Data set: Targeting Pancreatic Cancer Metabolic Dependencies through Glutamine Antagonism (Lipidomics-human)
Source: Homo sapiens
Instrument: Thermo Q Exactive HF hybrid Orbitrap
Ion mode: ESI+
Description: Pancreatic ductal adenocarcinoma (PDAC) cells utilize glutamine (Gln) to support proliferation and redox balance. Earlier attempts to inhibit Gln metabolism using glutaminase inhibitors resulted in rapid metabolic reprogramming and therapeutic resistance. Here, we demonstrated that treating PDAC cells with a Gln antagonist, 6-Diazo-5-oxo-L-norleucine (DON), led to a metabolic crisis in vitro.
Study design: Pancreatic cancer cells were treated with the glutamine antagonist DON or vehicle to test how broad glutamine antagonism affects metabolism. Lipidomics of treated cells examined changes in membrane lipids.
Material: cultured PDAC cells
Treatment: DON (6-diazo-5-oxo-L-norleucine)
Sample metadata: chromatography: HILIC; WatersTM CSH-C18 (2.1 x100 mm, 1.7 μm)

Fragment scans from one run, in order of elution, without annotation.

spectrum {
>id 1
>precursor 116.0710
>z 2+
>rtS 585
# peak_mz  I
70.0660  999
77.7224  40
77.7307  68
77.7360  35
77.7446  85
77.7642  101
77.7691  37
77.7754  72
77.7802  32
116.0711  125
121.4440  49
121.4543  41
121.4695  117
121.4874  60
121.5089  99
121.5197  42
121.5314  47
121.5406  40
}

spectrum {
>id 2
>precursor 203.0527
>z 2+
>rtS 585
# peak_mz  I
58.0660  66
70.0659  69
72.0815  40
77.7303  39
77.7446  54
77.7652  70
77.7757  54
84.0815  360
112.1125  665
121.4682  87
121.4849  34
121.5072  49
121.5181  36
129.1389  999
203.0528  335
}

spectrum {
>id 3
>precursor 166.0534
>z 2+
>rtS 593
# peak_mz  I
51.3952  85
54.0083  112
56.0504  394
74.0245  999
75.0273  300
77.2795  113
77.7175  144
77.7228  109
77.7281  169
77.7330  194
77.7386  221
77.7439  412
77.7543  140
77.7625  349
77.7677  114
77.7716  224
77.7759  377
77.7845  141
78.4186  116
102.0552  201
114.6742  109
121.4263  149
121.4390  127
121.4477  274
121.4670  619
121.4891  494
121.5052  267
121.5159  441
121.5314  218
121.5471  93
124.0878  130
149.0268  295
166.0531  236
}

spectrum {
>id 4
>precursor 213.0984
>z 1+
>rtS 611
# peak_mz  I
54.0107  16
58.0660  19
58.9997  15
88.0762  32
90.0923  16
91.0952  14
128.1443  21
160.8808  16
213.0983  999
}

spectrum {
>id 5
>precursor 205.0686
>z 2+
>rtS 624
# peak_mz  I
57.4709  58
69.7607  60
77.7211  108
77.7286  131
77.7336  106
77.7369  109
77.7413  256
77.7470  113
77.7544  129
77.7600  134
77.7642  281
77.7702  182
77.7794  103
79.8389  65
121.4223  73
121.4478  207
121.4620  85
121.4726  279
121.4867  188
121.4986  225
121.5175  291
121.5365  146
195.0038  64
205.0687  999
213.5075  133
213.5273  99
219.8197  63
}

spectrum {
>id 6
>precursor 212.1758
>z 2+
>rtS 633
# peak_mz  I
55.0548  43
58.0660  164
59.0499  24
70.0660  36
72.0816  147
77.7172  29
77.7222  27
77.7297  36
77.7352  31
77.7427  90
77.7464  22
77.7546  25
77.7591  21
77.7649  97
77.7740  55
88.0763  241
90.0921  156
113.0714  22
121.4226  27
121.4471  62
121.4718  87
121.4858  45
121.5036  64
121.5161  74
121.5243  36
121.5354  48
123.0116  133
130.0975  40
132.8487  18
168.0688  48
212.1756  999
}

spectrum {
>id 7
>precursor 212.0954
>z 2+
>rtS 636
# peak_mz  I
55.0550  7
58.0660  49
59.0500  9
70.0659  9
72.0816  34
77.7304  11
77.7391  5
77.7446  13
77.7648  18
77.7715  6
77.7762  12
88.0764  46
90.0921  34
121.4471  9
121.4639  16
121.4749  8
121.4925  12
121.5044  6
121.5149  20
121.5277  5
121.5360  6
123.0113  35
130.0974  9
168.0687  17
212.0952  999
}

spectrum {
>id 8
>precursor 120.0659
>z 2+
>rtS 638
# peak_mz  I
53.9767  107
54.0035  97
56.0503  900
57.4301  91
67.6775  84
74.0609  999
77.7184  175
77.7279  200
77.7322  184
77.7371  145
77.7420  570
77.7513  171
77.7582  225
77.7629  350
77.7707  345
77.7751  296
77.7823  119
77.7871  117
93.4799  107
94.9795  93
97.9878  99
102.0554  340
124.2566  115
125.3820  110
130.5312  103
}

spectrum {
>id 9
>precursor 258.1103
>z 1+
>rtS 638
# peak_mz  I
60.0815  68
71.0735  41
86.0971  133
98.9848  81
104.1075  999
125.0003  163
184.0733  102
258.1104  413
}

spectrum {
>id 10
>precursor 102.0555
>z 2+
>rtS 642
# peak_mz  I
56.0504  999
77.7337  30
77.7436  91
77.7623  31
77.7679  74
77.7753  39
84.0448  61
102.0553  106
}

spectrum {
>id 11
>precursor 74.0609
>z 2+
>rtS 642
# peak_mz  I
56.0504  999
57.0344  474
57.0456  66
74.0609  792
77.7185  36
77.7279  42
77.7322  37
77.7421  91
77.7488  30
77.7583  40
77.7628  47
77.7700  74
77.7745  45
}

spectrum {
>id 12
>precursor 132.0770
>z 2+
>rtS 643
# peak_mz  I
52.1151  66
77.7193  109
77.7307  250
77.7431  469
77.7543  128
77.7632  264
77.7687  159
77.7728  104
77.7778  275
77.7874  87
82.6984  82
86.0606  132
90.0556  999
121.4254  80
121.4481  245
121.4692  478
121.4936  329
121.5109  400
121.5289  97
121.5380  168
121.5585  91
132.0769  630
}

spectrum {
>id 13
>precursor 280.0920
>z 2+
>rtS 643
# peak_mz  I
77.7335  33
77.7416  71
77.7670  68
77.7779  45
86.0971  130
104.1075  495
121.4461  46
121.4732  59
121.4906  65
121.5108  97
121.5330  42
210.8541  39
221.0186  999
280.0921  705
}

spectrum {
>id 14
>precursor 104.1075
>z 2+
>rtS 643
# peak_mz  I
53.9826  42
58.0660  66
60.0816  312
61.3137  32
72.5093  32
76.3060  34
77.6884  37
77.7210  34
77.7310  122
77.7404  153
77.7460  97
77.7512  35
77.7555  37
77.7629  99
77.7682  86
77.7755  112
77.7804  76
83.6233  39
100.0791  39
104.1076  999
121.4239  42
121.4435  89
121.4534  63
121.4624  60
121.4727  165
121.4824  47
121.4916  154
121.5007  70
121.5050  67
121.5160  169
121.5300  62
121.5391  71
121.5794  41
}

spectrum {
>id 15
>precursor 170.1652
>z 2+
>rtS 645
# peak_mz  I
54.0084  36
55.0550  38
58.4554  28
69.4041  31
71.0613  62
74.7184  33
77.7200  49
77.7286  105
77.7418  198
77.7505  52
77.7556  61
77.7615  58
77.7670  162
77.7774  114
88.0876  71
93.4768  35
98.7127  33
101.2668  34
105.3974  36
111.2601  37
121.4258  37
121.4428  114
121.4521  40
121.4691  181
121.4849  111
121.4963  107
121.5065  110
121.5176  116
121.5372  51
124.4262  33
134.3344  36
170.1654  999
}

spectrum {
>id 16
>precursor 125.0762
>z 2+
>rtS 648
# peak_mz  I
53.9832  101
54.0097  99
56.2012  92
60.0574  927
63.3985  80
77.7204  165
77.7324  332
77.7390  170
77.7439  494
77.7552  229
77.7643  471
77.7785  310
78.0679  999
84.0450  107
104.4868  113
107.0661  162
121.4461  231
121.4594  132
121.4687  636
121.4905  509
121.5084  332
121.5196  262
121.5359  301
}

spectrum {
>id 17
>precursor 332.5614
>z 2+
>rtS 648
# peak_mz  I
77.7289  52
77.7407  76
77.7463  41
77.7535  32
77.7592  66
77.7631  62
77.7689  92
77.7779  70
80.0504  72
86.9664  30
97.0292  98
106.0292  47
119.0359  37
121.4236  36
121.4392  33
121.4479  58
121.4616  48
121.4724  112
121.4856  51
121.4973  91
121.5153  136
121.5251  31
121.5333  67
123.0556  999
136.0620  715
213.4773  41
232.0829  42
348.0708  67
428.0364  172
485.9500  46
}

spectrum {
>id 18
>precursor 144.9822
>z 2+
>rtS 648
# peak_mz  I
56.2603  152
62.9302  294
67.6801  163
77.7171  182
77.7287  515
77.7333  215
77.7418  957
77.7535  312
77.7632  854
77.7687  287
77.7731  279
77.7781  338
77.7879  177
77.8344  164
93.4746  155
94.5997  195
121.4224  280
121.4469  494
121.4596  310
121.4704  955
121.4838  287
121.4940  391
121.5136  999
121.5320  433
121.5413  148
121.5530  165
121.9668  698
127.2324  169
132.7880  158
160.9284  157
}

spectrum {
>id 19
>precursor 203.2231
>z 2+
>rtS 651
# peak_mz  I
58.0660  76
72.0814  40
77.7285  32
77.7427  48
77.7625  48
84.0815  415
112.1125  604
121.4659  57
121.4839  30
121.5064  46
129.1389  999
203.2232  213
}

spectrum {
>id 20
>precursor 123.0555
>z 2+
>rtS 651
# peak_mz  I
52.7176  37
68.9562  35
77.7181  66
77.7263  73
77.7350  48
77.7394  164
77.7467  57
77.7531  66
77.7590  41
77.7634  216
77.7693  43
77.7739  132
77.7808  42
78.0347  73
80.0503  370
89.9220  31
96.0452  109
118.1832  41
121.4212  60
121.4475  68
121.4629  212
121.4797  33
121.4891  155
121.5094  242
121.5304  108
123.0556  999
}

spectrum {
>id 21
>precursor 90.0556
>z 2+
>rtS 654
# peak_mz  I
55.5135  190
72.0817  458
77.7192  344
77.7319  556
77.7391  816
77.7527  183
77.7626  999
77.7683  370
77.7731  413
77.7781  425
77.7885  258
90.0555  299
93.4726  256
98.5779  239
}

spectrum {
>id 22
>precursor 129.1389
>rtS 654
# peak_mz  I
54.0013  60
67.5682  68
69.1497  53
72.2336  67
77.7202  105
77.7301  192
77.7344  67
77.7391  176
77.7449  180
77.7549  93
77.7613  143
77.7669  252
77.7734  146
77.7786  105
77.7857  72
83.0612  999
84.0816  123
96.2243  60
112.1127  197
121.4281  72
121.4392  83
121.4481  135
121.4675  385
121.4850  127
121.4957  105
121.4999  61
121.5088  373
121.5326  195
121.6033  55
129.1384  103
}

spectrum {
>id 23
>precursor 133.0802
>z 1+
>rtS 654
# peak_mz  I
90.0556  532
91.0589  999
109.8512  76
133.0813  734
}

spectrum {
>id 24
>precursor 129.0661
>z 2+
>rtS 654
# peak_mz  I
53.5012  33
54.0027  43
56.0503  95
58.1910  38
74.9160  37
77.7177  75
77.7308  156
77.7391  57
77.7446  178
77.7529  64
77.7594  86
77.7635  157
77.7700  139
77.7747  77
77.7794  85
83.0611  999
84.0814  122
112.1126  216
121.4404  85
121.4501  60
121.4663  256
121.4932  205
121.5051  95
121.5131  269
121.5261  45
121.5353  120
121.5600  49
129.0660  142
}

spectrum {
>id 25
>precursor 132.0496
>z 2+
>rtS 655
# peak_mz  I
77.7443  73
77.7545  35
77.7675  72
77.7746  33
87.0560  54
90.0556  999
114.0668  39
121.4453  43
121.4649  67
121.4855  34
121.4960  37
121.5101  76
121.5355  42
}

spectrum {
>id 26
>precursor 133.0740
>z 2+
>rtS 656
# peak_mz  I
52.3703  64
54.5024  55
68.4324  80
77.7089  93
77.7207  112
77.7325  202
77.7437  305
77.7550  125
77.7636  340
77.7692  160
77.7778  186
90.0555  571
91.0528  148
91.0589  999
100.0199  62
118.2756  76
121.4442  196
121.4658  444
121.4879  313
121.4991  219
121.5158  310
121.5331  119
136.0575  64
}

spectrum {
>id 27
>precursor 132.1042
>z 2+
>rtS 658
# peak_mz  I
77.7332  81
77.7466  60
77.7553  30
77.7662  99
77.7711  34
77.7768  75
87.0560  42
90.0556  999
114.0667  39
121.4537  42
121.4696  115
121.4872  34
121.4966  66
121.5076  40
121.5186  107
121.5402  59
}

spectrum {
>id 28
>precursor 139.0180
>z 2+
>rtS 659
# peak_mz  I
53.9823  164
58.9168  138
70.1691  126
72.3539  145
77.7211  229
77.7304  493
77.7390  204
77.7446  554
77.7580  167
77.7647  999
77.7692  251
77.7759  586
78.2740  170
121.3948  140
121.4233  245
121.4412  329
121.4513  267
121.4685  929
121.4854  290
121.4955  271
121.5071  658
121.5182  389
121.5295  302
121.5401  290
}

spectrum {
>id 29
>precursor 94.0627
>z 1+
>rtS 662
# peak_mz  I
54.0003  147
72.8228  118
77.7062  157
77.7132  117
77.7185  268
77.7262  143
77.7308  414
77.7422  689
77.7532  185
77.7639  694
77.7720  373
77.7774  343
77.7970  149
86.9680  128
94.0659  999
}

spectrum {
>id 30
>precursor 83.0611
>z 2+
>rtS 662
# peak_mz  I
56.0504  436
58.7996  29
75.9103  32
77.7191  71
77.7251  60
77.7307  104
77.7362  65
77.7417  128
77.7525  35
77.7562  46
77.7613  154
77.7697  112
77.7752  119
77.7832  47
83.0611  999
93.4137  29
93.4711  35
93.4780  52
}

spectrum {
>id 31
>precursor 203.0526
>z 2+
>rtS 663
# peak_mz  I
58.0660  73
77.7417  45
77.7655  57
77.7756  35
84.0815  382
112.1125  667
121.4481  31
121.4735  32
121.4882  30
121.5079  39
129.1388  999
203.0524  198
}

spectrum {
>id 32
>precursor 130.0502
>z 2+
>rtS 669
# peak_mz  I
54.0082  51
56.0504  97
59.8645  48
74.0073  47
77.7192  65
77.7239  59
77.7318  161
77.7387  108
77.7441  163
77.7483  90
77.7611  170
77.7671  149
77.7711  156
77.7771  193
77.7872  62
77.7984  52
78.6469  65
84.0452  999
84.0646  215
85.0294  76
121.4065  68
121.4232  67
121.4327  55
121.4483  180
121.4573  52
121.4624  118
121.4730  153
121.4869  189
121.5063  256
121.5170  119
121.5255  122
121.5360  107
130.0501  230
136.6474  50
}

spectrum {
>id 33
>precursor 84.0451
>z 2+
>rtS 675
# peak_mz  I
53.5024  24
54.0006  27
55.8755  25
56.0504  564
56.6033  24
62.3034  21
63.3200  24
69.7162  22
77.7183  56
77.7279  55
77.7324  34
77.7424  141
77.7520  27
77.7639  154
77.7688  39
77.7758  98
77.7805  31
84.0451  999
103.4470  26
}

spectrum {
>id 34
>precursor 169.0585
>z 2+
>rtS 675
# peak_mz  I
57.6608  133
66.6212  155
73.3487  134
74.3118  134
77.7192  290
77.7286  516
77.7335  240
77.7380  468
77.7433  392
77.7475  222
77.7582  542
77.7649  352
77.7696  640
77.7769  371
77.7808  180
77.7888  181
80.8323  154
121.4200  202
121.4394  214
121.4481  343
121.4662  954
121.4749  222
121.4847  586
121.4943  365
121.5089  965
121.5175  410
121.5318  434
121.5408  276
127.6262  167
146.0041  155
151.0480  999
152.0318  329
}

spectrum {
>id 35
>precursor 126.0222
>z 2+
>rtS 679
# peak_mz  I
54.0010  31
60.7135  32
71.2104  29
71.3786  30
74.0517  36
77.7206  56
77.7279  45
77.7324  51
77.7387  94
77.7443  90
77.7595  90
77.7651  178
77.7738  80
77.7820  47
77.7981  30
84.5358  34
84.9277  57
85.9689  34
87.1816  35
92.5295  35
102.9378  37
103.6108  28
108.0119  578
121.4017  32
121.4265  43
121.4403  60
121.4498  59
121.4621  150
121.4728  67
121.4850  112
121.5029  119
121.5137  159
121.5210  58
121.5311  68
121.5479  29
126.0223  999
}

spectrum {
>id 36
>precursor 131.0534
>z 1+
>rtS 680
# peak_mz  I
53.9818  70
84.0452  212
85.0484  999
131.0539  220
}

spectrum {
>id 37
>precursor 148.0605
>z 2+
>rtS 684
# peak_mz  I
54.0030  40
56.0505  75
57.5607  31
77.7131  46
77.7228  52
77.7285  43
77.7333  90
77.7429  163
77.7488  32
77.7612  39
77.7660  170
77.7742  37
77.7784  70
77.7951  36
84.0451  999
85.0484  146
102.0556  253
121.4267  42
121.4369  34
121.4459  89
121.4564  33
121.4651  138
121.4756  63
121.4855  73
121.4965  96
121.5101  194
121.5350  85
130.0496  180
131.0535  82
148.0607  39
}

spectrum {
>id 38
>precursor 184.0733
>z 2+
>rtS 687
# peak_mz  I
59.2496  14
60.0816  64
71.0737  53
77.7311  57
77.7360  29
77.7432  83
77.7587  18
77.7638  61
77.7724  44
77.7776  38
77.7822  19
77.7876  18
86.0972  305
93.4781  23
98.9847  149
104.1070  19
121.4417  15
121.4510  43
121.4626  39
121.4737  70
121.4859  29
121.5030  45
121.5129  99
121.5309  38
121.5399  17
125.0000  215
130.3480  16
150.5766  15
184.0733  999
204.0653  15
}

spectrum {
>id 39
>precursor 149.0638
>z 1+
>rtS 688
# peak_mz  I
51.0100  175
84.0451  370
85.0486  999
103.0588  332
}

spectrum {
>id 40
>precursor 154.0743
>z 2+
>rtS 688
# peak_mz  I
60.0573  97
77.7211  35
77.7306  81
77.7354  47
77.7448  149
77.7540  52
77.7657  180
77.7780  102
77.7979  33
89.0555  999
93.4803  38
107.0660  294
121.4489  66
121.4664  158
121.4766  54
121.4850  62
121.4959  118
121.5076  111
121.5191  92
121.5318  70
130.1189  31
136.0639  293
154.0742  78
}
